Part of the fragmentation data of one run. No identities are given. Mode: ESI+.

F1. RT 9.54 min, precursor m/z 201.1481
Ion m/z;abundance
67.055;17
81.070;19
91.055;52
93.068;24
105.070;73
117.070;100
119.085;27
129.069;28
130.078;31
131.085;68
143.085;29
144.091;28
145.101;67
159.118;58

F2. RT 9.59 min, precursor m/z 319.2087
Ion m/z;abundance
71.052;20
79.054;21
93.069;43
105.070;45
107.085;32
109.100;39
119.087;30
127.110;26
131.087;20
133.102;100
147.079;28
161.099;23
187.147;39
317.065;19

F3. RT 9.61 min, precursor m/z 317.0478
Ion m/z;abundance
81.070;29
91.056;20
93.069;22
95.086;22
105.069;37
109.102;25
119.087;22
131.084;20
133.101;61
153.016;20
187.146;29
274.048;22
285.038;29
302.042;100

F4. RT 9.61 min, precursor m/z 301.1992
Ion m/z;abundance
91.056;17
93.069;20
95.088;10
105.071;15
107.084;25
125.056;11
133.103;11
135.112;12
147.118;13
161.097;8
258.049;25
286.051;100
287.049;38
301.204;12

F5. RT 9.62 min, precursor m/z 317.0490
Ion m/z;abundance
71.048;21
105.069;29
107.085;17
109.102;22
133.102;64
143.087;21
147.077;27
153.021;25
161.096;20
187.151;24
274.046;31
285.037;35
302.041;100
303.043;20

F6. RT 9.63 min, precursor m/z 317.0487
Ion m/z;abundance
93.069;15
105.074;22
107.084;22
109.102;21
131.085;16
133.101;50
147.081;15
159.121;13
161.093;13
187.147;17
257.040;14
274.048;13
285.038;35
302.045;100

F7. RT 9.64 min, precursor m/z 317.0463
Ion m/z;abundance
81.068;15
93.074;15
95.085;12
105.069;16
107.085;22
133.102;30
139.036;12
147.082;11
153.017;30
161.096;13
257.046;12
274.050;27
285.038;31
302.044;100

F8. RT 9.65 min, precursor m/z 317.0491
Ion m/z;abundance
81.069;17
95.083;14
105.069;18
133.101;17
143.092;11
147.079;14
153.019;22
159.115;13
257.040;14
274.045;16
285.045;21
286.043;13
302.038;100
303.039;16

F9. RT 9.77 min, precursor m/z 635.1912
Ion m/z;abundance
103.058;3
131.053;5
177.055;100
178.060;15
179.071;3
203.064;4
279.097;6
280.132;2
321.092;4
339.110;19
340.111;5
469.149;4

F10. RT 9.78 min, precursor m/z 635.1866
Ion m/z;abundance
131.050;10
149.058;2
177.055;100
178.059;10
279.099;5
321.098;3
339.111;14
340.116;2

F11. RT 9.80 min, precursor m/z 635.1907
Ion m/z;abundance
131.049;11
145.028;3
177.055;100
178.058;10
195.065;2
279.101;4
321.096;5
339.106;14
340.111;3

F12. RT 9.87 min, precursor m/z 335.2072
Ion m/z;abundance
81.069;19
91.054;23
95.086;40
105.070;21
107.087;18
109.099;25
133.101;21
135.120;17
145.101;81
147.084;29
147.115;17
163.110;20
173.098;22
191.108;100

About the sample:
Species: Eremophila arenaria
MS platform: micrOTOF-Q II
Preparation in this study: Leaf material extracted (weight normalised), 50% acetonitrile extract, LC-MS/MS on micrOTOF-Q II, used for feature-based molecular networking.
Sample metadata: material: leaf extract; setting: eremean; phylogenetic clade: h
Data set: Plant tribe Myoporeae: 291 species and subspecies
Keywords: Eremophila, Scrophulariaceae, Myoporeae, diterpenoid, serrulatane, viscidane
Repository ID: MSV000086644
